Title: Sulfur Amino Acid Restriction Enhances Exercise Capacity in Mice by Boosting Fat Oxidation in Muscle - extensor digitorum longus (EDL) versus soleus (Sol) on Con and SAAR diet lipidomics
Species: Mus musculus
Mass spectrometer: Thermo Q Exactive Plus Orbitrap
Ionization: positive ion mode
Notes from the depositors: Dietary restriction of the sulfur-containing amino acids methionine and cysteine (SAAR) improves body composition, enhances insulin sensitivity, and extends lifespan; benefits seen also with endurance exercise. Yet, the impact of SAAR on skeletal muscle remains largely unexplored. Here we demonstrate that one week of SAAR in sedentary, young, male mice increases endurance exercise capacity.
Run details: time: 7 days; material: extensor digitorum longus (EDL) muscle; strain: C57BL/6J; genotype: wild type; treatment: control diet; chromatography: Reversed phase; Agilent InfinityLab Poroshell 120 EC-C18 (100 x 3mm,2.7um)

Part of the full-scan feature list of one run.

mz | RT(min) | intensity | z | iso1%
888.572 | 12.08 | 5.7e5 | 1 | 63
590.196 | 12.08 | 5.6e5 | - | -
407.313 | 12.08 | 5.4e5 | 1 | 23
864.574 | 12.08 | 5.1e5 | 1 | 45
465.370 | 12.08 | 5.1e5 | 1 | 32
846.525 | 12.08 | 5.1e5 | 1 | 48
739.575 | 12.08 | 5.0e5 | 1 | 52
332.292 | 12.08 | 5.0e5 | - | -
513.270 | 12.08 | 4.9e5 | - | -
266.172 | 12.08 | 4.8e5 | - | -
471.214 | 12.08 | 4.8e5 | 1 | 31
365.302 | 12.08 | 4.7e5 | 1 | 24
385.245 | 12.08 | 4.6e5 | - | -
363.286 | 12.08 | 4.6e5 | - | -
439.356 | 12.08 | 4.3e5 | 1 | 31
321.239 | 12.08 | 4.3e5 | - | -
293.208 | 12.08 | 4.2e5 | - | -
568.530 | 12.08 | 4.2e5 | 1 | 41
748.488 | 12.08 | 4.1e5 | 1 | 45
467.205 | 12.08 | 4.0e5 | - | -
774.504 | 12.08 | 4.0e5 | - | -
460.363 | 12.08 | 3.9e5 | - | -
697.526 | 12.08 | 3.8e5 | - | -
355.299 | 12.08 | 3.8e5 | 1 | 32
433.365 | 12.08 | 3.7e5 | - | -
482.493 | 12.08 | 3.6e5 | - | -
377.302 | 12.08 | 3.6e5 | - | -
343.299 | 12.08 | 3.6e5 | - | -
433.292 | 12.08 | 3.5e5 | - | -
418.222 | 12.08 | 3.3e5 | - | -
868.509 | 12.08 | 3.3e5 | - | -
753.526 | 12.08 | 3.3e5 | - | -
358.308 | 12.08 | 3.3e5 | - | -
848.579 | 12.08 | 3.2e5 | 1 | 54
823.567 | 12.08 | 3.1e5 | 1 | 42
463.136 | 12.08 | 3.1e5 | - | -
381.167 | 12.08 | 3.0e5 | - | -
798.563 | 12.08 | 3.0e5 | - | -
427.356 | 12.08 | 3.0e5 | - | -
435.344 | 12.08 | 2.9e5 | - | -
836.541 | 12.08 | 2.9e5 | 1 | 52
751.631 | 12.08 | 2.9e5 | 1 | 73
800.580 | 12.08 | 2.9e5 | - | -
451.354 | 12.08 | 2.8e5 | - | -
521.075 | 12.08 | 2.8e5 | - | -
517.256 | 12.08 | 2.8e5 | - | -
361.346 | 12.08 | 2.8e5 | - | -
863.554 | 12.08 | 2.7e5 | - | -
479.349 | 12.08 | 2.7e5 | - | -
844.546 | 12.08 | 2.7e5 | 1 | 51
553.390 | 12.08 | 2.7e5 | - | -
269.099 | 12.08 | 2.7e5 | - | -
259.169 | 12.08 | 2.7e5 | - | -
304.261 | 12.08 | 2.7e5 | - | -
397.307 | 12.08 | 2.6e5 | - | -
467.349 | 12.08 | 2.5e5 | - | -
904.510 | 12.08 | 2.5e5 | - | -
481.365 | 12.08 | 2.4e5 | - | -
449.338 | 12.08 | 2.3e5 | - | -
721.585 | 12.08 | 2.3e5 | - | -
451.339 | 12.08 | 2.3e5 | - | -
477.334 | 12.08 | 2.2e5 | - | -
860.541 | 12.08 | 2.2e5 | - | -
776.580 | 12.08 | 2.2e5 | - | -
739.595 | 12.08 | 2.2e5 | 1 | 60
423.323 | 12.08 | 2.2e5 | - | -
391.227 | 12.08 | 2.2e5 | - | -
587.501 | 12.08 | 2.1e5 | - | -
531.272 | 12.08 | 2.1e5 | - | -
403.356 | 12.08 | 2.0e5 | - | -
437.272 | 12.08 | 2.0e5 | - | -
487.375 | 12.08 | 2.0e5 | - | -
605.512 | 12.08 | 1.9e5 | - | -
423.177 | 12.08 | 1.9e5 | - | -
309.203 | 12.08 | 1.9e5 | - | -
546.285 | 12.08 | 1.9e5 | - | -
416.373 | 12.08 | 1.9e5 | - | -
386.272 | 12.08 | 1.8e5 | - | -
585.240 | 12.10 | 1.5e6 | 1 | 21
441.372 | 12.10 | 1.2e6 | - | -
824.543 | 12.10 | 8.4e5 | 1 | 47
675.543 | 12.10 | 6.6e5 | 1 | 39
717.613 | 12.10 | 6.4e5 | 1 | 48
814.559 | 12.10 | 6.0e5 | 1 | 48
465.466 | 12.10 | 5.3e5 | 1 | 27
447.381 | 12.10 | 4.4e5 | 1 | 31
526.316 | 12.10 | 3.9e5 | 1 | 36
512.301 | 12.10 | 3.8e5 | 1 | 40
417.372 | 12.10 | 3.5e5 | 1 | 29
441.224 | 12.10 | 3.4e5 | - | -
570.546 | 12.10 | 3.2e5 | - | -
339.326 | 12.10 | 2.2e5 | - | -
355.320 | 12.10 | 2.2e5 | - | -
541.386 | 12.10 | 2.2e5 | - | -
822.187 | 12.10 | 2.1e5 | - | -
428.373 | 12.10 | 2.1e5 | - | -
377.215 | 12.10 | 2.1e5 | - | -
326.341 | 12.12 | 2.8e5 | - | -
405.372 | 12.12 | 2.2e5 | - | -
501.394 | 12.12 | 2.1e5 | - | -
797.688 | 12.15 | 5.7e5 | 1 | 52
818.734 | 12.17 | 1.0e6 | - | -
783.672 | 12.17 | 8.7e5 | 1 | 49
449.435 | 12.17 | 4.3e5 | 1 | 39
466.462 | 12.17 | 2.7e5 | - | -
494.493 | 12.17 | 2.3e5 | - | -
861.748 | 12.17 | 2.1e5 | - | -
754.739 | 12.19 | 6.5e5 | - | -
808.512 | 12.19 | 6.1e5 | 1 | 50
716.229 | 12.19 | 5.3e5 | 1 | 51
623.386 | 12.19 | 2.0e5 | - | -
736.729 | 12.22 | 5.1e5 | 1 | 46
724.729 | 12.22 | 5.0e5 | 1 | 49
710.713 | 12.22 | 4.8e5 | 1 | 48
575.503 | 12.22 | 4.7e5 | 1 | 39
902.575 | 12.22 | 4.2e5 | 1 | 64
608.465 | 12.22 | 4.2e5 | 1 | 36
365.105 | 12.22 | 2.8e5 | - | -
459.302 | 12.22 | 2.7e5 | - | -
676.303 | 12.22 | 2.1e5 | - | -
764.543 | 12.24 | 7.1e5 | 1 | 43
353.305 | 12.24 | 2.7e5 | - | -
747.517 | 12.24 | 2.3e5 | 1 | 42
782.771 | 12.24 | 2.0e5 | - | -
488.394 | 12.26 | 1.1e6 | 1 | 31
478.389 | 12.26 | 1.0e6 | - | -
700.489 | 12.26 | 4.7e5 | 1 | 36
806.532 | 12.26 | 4.1e5 | 1 | 51
354.372 | 12.26 | 2.6e5 | - | -
458.384 | 12.26 | 2.4e5 | - | -
486.357 | 12.26 | 2.4e5 | - | -
547.508 | 12.26 | 2.0e5 | - | -
809.543 | 12.29 | 4.5e5 | 1 | 49
570.473 | 12.29 | 3.0e5 | - | -
327.253 | 12.29 | 2.8e5 | - | -
716.666 | 12.29 | 2.1e5 | - | -
702.648 | 12.31 | 1.4e6 | 1 | 53
715.645 | 12.31 | 1.3e6 | 1 | 42
639.581 | 12.31 | 9.1e5 | 1 | 53
537.879 | 12.31 | 8.6e5 | 1 | 19
597.936 | 12.31 | 6.5e5 | 1 | 20
674.619 | 12.31 | 6.2e5 | 1 | 42
800.522 | 12.31 | 4.9e5 | 1 | 45
593.942 | 12.31 | 4.1e5 | - | -
518.420 | 12.31 | 4.0e5 | 1 | 44
540.477 | 12.31 | 3.6e5 | 1 | 34
739.645 | 12.31 | 3.5e5 | 1 | 45
461.399 | 12.31 | 3.0e5 | - | -
533.884 | 12.31 | 2.9e5 | - | -
413.414 | 12.31 | 2.1e5 | - | -
753.661 | 12.31 | 2.0e5 | - | -
593.906 | 12.31 | 2.0e5 | - | -
760.719 | 12.31 | 1.9e5 | - | -
535.883 | 12.31 | 1.9e5 | - | -
465.477 | 12.33 | 5.4e5 | 1 | 31
846.729 | 12.33 | 5.2e5 | 1 | 57
492.404 | 12.33 | 4.1e5 | - | -
750.504 | 12.33 | 4.1e5 | 1 | 51
439.462 | 12.33 | 3.8e5 | 1 | 27
479.392 | 12.33 | 3.5e5 | - | -
802.702 | 12.33 | 3.5e5 | 1 | 50
816.718 | 12.33 | 3.4e5 | 1 | 56
453.477 | 12.33 | 2.9e5 | 1 | 34
505.352 | 12.33 | 2.6e5 | - | -
431.388 | 12.33 | 2.4e5 | - | -
670.241 | 12.33 | 2.3e5 | 1 | 62
442.388 | 12.33 | 2.0e5 | - | -
910.544 | 12.33 | 1.9e5 | 1 | 50
284.294 | 12.33 | 1.8e5 | - | -
477.467 | 12.36 | 1.2e6 | 1 | 31
414.411 | 12.36 | 8.8e5 | 1 | 30
528.477 | 12.36 | 3.9e5 | 1 | 40
442.376 | 12.36 | 3.5e5 | - | -
393.336 | 12.36 | 3.2e5 | - | -
576.571 | 12.36 | 2.8e5 | - | -
666.692 | 12.36 | 2.0e5 | 1 | 54
564.571 | 12.36 | 2.0e5 | - | -
464.373 | 12.38 | 1.5e6 | - | -
463.378 | 12.38 | 7.0e5 | 1 | 25
531.475 | 12.38 | 3.6e5 | - | -
860.744 | 12.38 | 3.5e5 | - | -
605.299 | 12.38 | 3.4e5 | 1 | 40
514.462 | 12.38 | 2.9e5 | - | -
526.519 | 12.38 | 2.7e5 | - | -
550.556 | 12.38 | 2.1e5 | - | -
752.522 | 12.40 | 8.7e5 | 1 | 47
834.528 | 12.40 | 4.6e5 | 1 | 45
509.493 | 12.40 | 3.2e5 | 1 | 38
723.541 | 12.40 | 2.8e5 | 1 | 41
608.597 | 12.40 | 2.6e5 | 1 | 55
362.305 | 12.40 | 2.0e5 | - | -
550.483 | 12.40 | 1.9e5 | - | -
489.477 | 12.43 | 1.4e6 | 1 | 37
578.587 | 12.43 | 9.5e5 | 1 | 36
844.509 | 12.43 | 3.4e5 | 1 | 49
648.629 | 12.43 | 2.6e5 | 1 | 45
451.451 | 12.43 | 2.3e5 | - | -
623.503 | 12.43 | 1.9e5 | - | -
839.554 | 12.45 | 8.7e5 | 1 | 50
552.571 | 12.45 | 8.4e5 | 1 | 40
838.559 | 12.45 | 8.2e5 | - | -
410.339 | 12.45 | 7.8e5 | 1 | 28
566.550 | 12.45 | 7.7e5 | 1 | 44
433.415 | 12.45 | 6.9e5 | 1 | 27
884.543 | 12.45 | 6.2e5 | 1 | 59
549.524 | 12.45 | 4.9e5 | 1 | 42
524.540 | 12.45 | 4.6e5 | 1 | 33
447.430 | 12.45 | 3.1e5 | 1 | 35
468.477 | 12.45 | 2.7e5 | - | -
814.559 | 12.45 | 2.5e5 | 1 | 46
790.559 | 12.45 | 2.3e5 | 1 | 53
566.587 | 12.47 | 7.5e5 | 1 | 42
636.629 | 12.47 | 6.4e5 | 1 | 20
622.613 | 12.47 | 5.0e5 | 1 | 37
501.464 | 12.47 | 4.0e5 | - | -
650.645 | 12.47 | 2.6e5 | 1 | 55
443.388 | 12.50 | 1.1e6 | 1 | 32
445.367 | 12.50 | 5.6e5 | 1 | 26
826.537 | 12.50 | 4.8e5 | 1 | 52
395.388 | 12.50 | 3.7e5 | - | -
516.477 | 12.50 | 3.7e5 | - | -
716.522 | 12.50 | 3.2e5 | 1 | 43
530.493 | 12.50 | 3.2e5 | 1 | 39
822.527 | 12.50 | 3.0e5 | 1 | 53
542.493 | 12.50 | 2.9e5 | 1 | 35
835.559 | 12.50 | 2.6e5 | 1 | 52
383.351 | 12.50 | 2.1e5 | - | -
761.695 | 12.50 | 2.0e5 | - | -
980.646 | 12.52 | 1.2e6 | 1 | 57
551.503 | 12.54 | 3.8e5 | 1 | 42
354.372 | 12.54 | 2.2e5 | - | -
726.504 | 12.57 | 1.6e6 | 1 | 42
663.639 | 12.57 | 8.8e5 | 1 | 45
819.737 | 12.57 | 5.7e5 | 1 | 32
740.543 | 12.57 | 4.6e5 | - | -
780.754 | 12.59 | 8.3e5 | 1 | 51
824.519 | 12.59 | 4.2e5 | 1 | 48
428.373 | 12.59 | 2.6e5 | - | -
689.559 | 12.61 | 1.7e6 | 1 | 44
865.570 | 12.61 | 4.1e5 | 1 | 44
950.635 | 12.61 | 3.0e5 | 1 | 53
407.388 | 12.61 | 2.1e5 | - | -
764.537 | 12.64 | 5.7e5 | 1 | 51
752.537 | 12.64 | 4.5e5 | 1 | 47
682.459 | 12.64 | 4.4e5 | 1 | 43
472.399 | 12.64 | 4.2e5 | 1 | 41
665.433 | 12.64 | 3.8e5 | 1 | 44
676.303 | 12.64 | 2.4e5 | - | -
802.734 | 12.66 | 1.0e6 | - | -
647.422 | 12.66 | 8.7e5 | 1 | 50
423.361 | 12.66 | 5.0e5 | 1 | 38
353.341 | 12.66 | 4.2e5 | - | -
939.595 | 12.66 | 4.0e5 | 1 | 66
738.521 | 12.66 | 3.9e5 | 1 | 43
399.346 | 12.66 | 2.5e5 | - | -
741.661 | 12.66 | 2.4e5 | 1 | 41
461.398 | 12.66 | 2.4e5 | - | -
782.712 | 12.68 | 1.2e6 | 1 | 57
770.713 | 12.68 | 1.0e6 | 1 | 50
768.755 | 12.68 | 6.3e5 | - | -
383.330 | 12.68 | 5.9e5 | 1 | 29
790.537 | 12.68 | 5.7e5 | 1 | 54
728.666 | 12.68 | 5.4e5 | 1 | 41
705.589 | 12.68 | 3.7e5 | 1 | 43
741.551 | 12.68 | 3.4e5 | 1 | 35
793.548 | 12.68 | 2.3e5 | 1 | 56
790.730 | 12.71 | 5.4e5 | 1 | 30
506.362 | 12.71 | 3.0e5 | 1 | 35
412.342 | 12.71 | 2.1e5 | - | -
488.394 | 12.71 | 1.8e5 | - | -
700.634 | 12.71 | 1.8e5 | - | -
749.532 | 12.73 | 1.2e6 | 1 | 46
411.361 | 12.73 | 1.0e6 | 1 | 29
771.514 | 12.73 | 9.4e5 | 1 | 43
522.597 | 12.73 | 7.2e5 | 1 | 41
431.351 | 12.73 | 3.1e5 | - | -
433.331 | 12.73 | 2.7e5 | - | -
624.592 | 12.73 | 2.4e5 | 1 | 29
793.496 | 12.73 | 2.3e5 | - | -
784.490 | 12.73 | 1.9e5 | 1 | 54
698.454 | 12.75 | 1.5e6 | 1 | 45
681.428 | 12.75 | 1.1e6 | 1 | 38
780.530 | 12.75 | 8.5e5 | 1 | 51
754.518 | 12.75 | 4.6e5 | 1 | 59
798.543 | 12.75 | 3.8e5 | 1 | 50
726.485 | 12.75 | 2.9e5 | 1 | 49
750.504 | 12.75 | 2.5e5 | 1 | 48
561.560 | 12.75 | 2.1e5 | - | -
777.496 | 12.75 | 2.0e5 | - | -
692.522 | 12.78 | 1.6e6 | 1 | 44
768.532 | 12.78 | 5.7e5 | 1 | 54
924.270 | 12.78 | 4.8e5 | 1 | 80
760.692 | 12.78 | 4.0e5 | - | -
933.546 | 12.80 | 6.8e5 | 1 | 63
671.608 | 12.80 | 6.1e5 | 1 | 48
374.305 | 12.80 | 4.2e5 | 1 | 32
798.691 | 12.80 | 2.9e5 | - | -
742.481 | 12.80 | 2.3e5 | 1 | 49
340.357 | 12.82 | 1.2e6 | 1 | 21
911.564 | 12.82 | 1.0e6 | 1 | 58
651.534 | 12.82 | 9.2e5 | 1 | 52
742.538 | 12.82 | 8.1e5 | 1 | 48
790.702 | 12.82 | 5.7e5 | 1 | 54
880.590 | 12.82 | 3.4e5 | 1 | 52
834.729 | 12.82 | 2.4e5 | 1 | 48
413.362 | 12.82 | 2.1e5 | - | -
909.545 | 12.85 | 9.6e5 | 1 | 52
779.227 | 12.85 | 2.3e5 | - | -
852.553 | 12.87 | 1.7e6 | 1 | 57
760.490 | 12.87 | 6.2e5 | 1 | 50
816.492 | 12.87 | 3.1e5 | 1 | 43
836.590 | 12.87 | 2.7e5 | 1 | 73
823.560 | 12.87 | 2.4e5 | 1 | 72
850.534 | 12.89 | 9.5e5 | - | -
766.537 | 12.89 | 3.7e5 | 1 | 55
594.581 | 12.89 | 2.5e5 | - | -
777.842 | 12.89 | 2.2e5 | 1 | 55
584.524 | 12.89 | 2.2e5 | - | -
428.373 | 12.89 | 2.1e5 | - | -
385.346 | 12.92 | 3.8e5 | 1 | 33
776.520 | 12.94 | 1.4e6 | 1 | 43
399.362 | 12.94 | 1.8e5 | - | -
696.475 | 12.96 | 1.3e6 | 1 | 45
768.532 | 12.96 | 1.2e6 | 1 | 45
366.372 | 12.96 | 1.1e6 | 1 | 23
782.546 | 12.96 | 6.8e5 | 1 | 59
679.448 | 12.96 | 6.2e5 | 1 | 46
812.558 | 12.96 | 6.2e5 | 1 | 47
649.401 | 12.96 | 5.5e5 | 1 | 52
851.538 | 12.96 | 5.0e5 | - | -
445.403 | 12.96 | 3.6e5 | - | -
788.542 | 12.96 | 3.6e5 | 1 | 49
753.496 | 12.96 | 3.5e5 | - | -
752.537 | 12.96 | 3.2e5 | - | -
355.320 | 12.96 | 2.9e5 | - | -
717.425 | 12.96 | 2.9e5 | - | -
790.247 | 12.96 | 2.7e5 | 1 | 80
666.427 | 12.96 | 2.6e5 | 1 | 38
748.506 | 12.96 | 2.0e5 | - | -
724.506 | 12.96 | 1.8e5 | - | -
794.547 | 12.99 | 1.8e6 | 1 | 57
419.315 | 12.99 | 1.5e6 | 1 | 29
858.524 | 12.99 | 1.3e6 | 1 | 50
740.500 | 12.99 | 7.3e5 | 1 | 39
369.335 | 12.99 | 7.3e5 | 1 | 29
489.393 | 12.99 | 3.7e5 | - | -
791.511 | 12.99 | 3.1e5 | 1 | 53
407.351 | 12.99 | 3.0e5 | - | -
784.527 | 12.99 | 2.9e5 | - | -
721.584 | 12.99 | 2.7e5 | - | -
750.562 | 12.99 | 2.6e5 | 1 | 66
880.507 | 12.99 | 2.5e5 | - | -
816.552 | 13.01 | 1.5e6 | 1 | 52
418.331 | 13.01 | 4.8e5 | 1 | 25
812.541 | 13.01 | 4.1e5 | 1 | 52
493.388 | 13.01 | 2.0e5 | - | -
930.606 | 13.03 | 8.2e5 | 1 | 57
409.403 | 13.03 | 3.6e5 | 1 | 33
676.302 | 13.03 | 2.9e5 | - | -
653.550 | 13.03 | 2.6e5 | 1 | 47
740.519 | 13.03 | 2.6e5 | 1 | 52
913.579 | 13.03 | 2.4e5 | 1 | 63
603.534 | 13.03 | 2.3e5 | - | -
792.574 | 13.06 | 4.4e5 | 1 | 48
752.759 | 13.08 | 1.4e6 | 1 | 57
723.707 | 13.08 | 5.2e5 | 1 | 47
766.776 | 13.08 | 5.0e5 | 1 | 60
738.744 | 13.10 | 1.5e6 | 1 | 47
764.759 | 13.10 | 1.4e6 | 1 | 50
842.508 | 13.10 | 5.1e5 | 1 | 66
647.642 | 13.10 | 4.9e5 | 1 | 39
782.771 | 13.10 | 4.2e5 | 1 | 56
862.606 | 13.10 | 4.1e5 | 1 | 55
803.824 | 13.10 | 3.9e5 | 1 | 55
644.466 | 13.10 | 3.0e5 | 1 | 49
921.668 | 13.10 | 2.5e5 | 1 | 59
809.586 | 13.10 | 2.2e5 | - | -
810.504 | 13.13 | 1.1e6 | 1 | 58
837.573 | 13.13 | 5.7e5 | 1 | 56
688.490 | 13.13 | 4.0e5 | 1 | 46
710.712 | 13.13 | 3.1e5 | 1 | 53
805.273 | 13.13 | 3.1e5 | - | -
739.574 | 13.13 | 3.0e5 | - | -
906.605 | 13.15 | 6.5e5 | 1 | 52
758.472 | 13.15 | 2.2e5 | 1 | 59
816.044 | 13.15 | 2.1e5 | - | -
629.549 | 13.15 | 2.0e5 | - | -
524.539 | 13.15 | 2.0e5 | - | -
851.589 | 13.17 | 3.0e5 | 1 | 49
834.562 | 13.17 | 2.4e5 | 1 | 64
808.486 | 13.20 | 2.6e5 | 1 | 64
712.489 | 13.20 | 2.0e5 | 1 | 55
384.325 | 13.22 | 7.6e5 | 1 | 31
767.676 | 13.22 | 6.8e5 | 1 | 55
744.697 | 13.22 | 5.0e5 | 1 | 59
386.341 | 13.22 | 4.6e5 | - | -
844.748 | 13.22 | 4.0e5 | 1 | 61
716.664 | 13.22 | 3.7e5 | 1 | 67
795.707 | 13.22 | 2.3e5 | - | -
839.561 | 13.22 | 2.1e5 | - | -
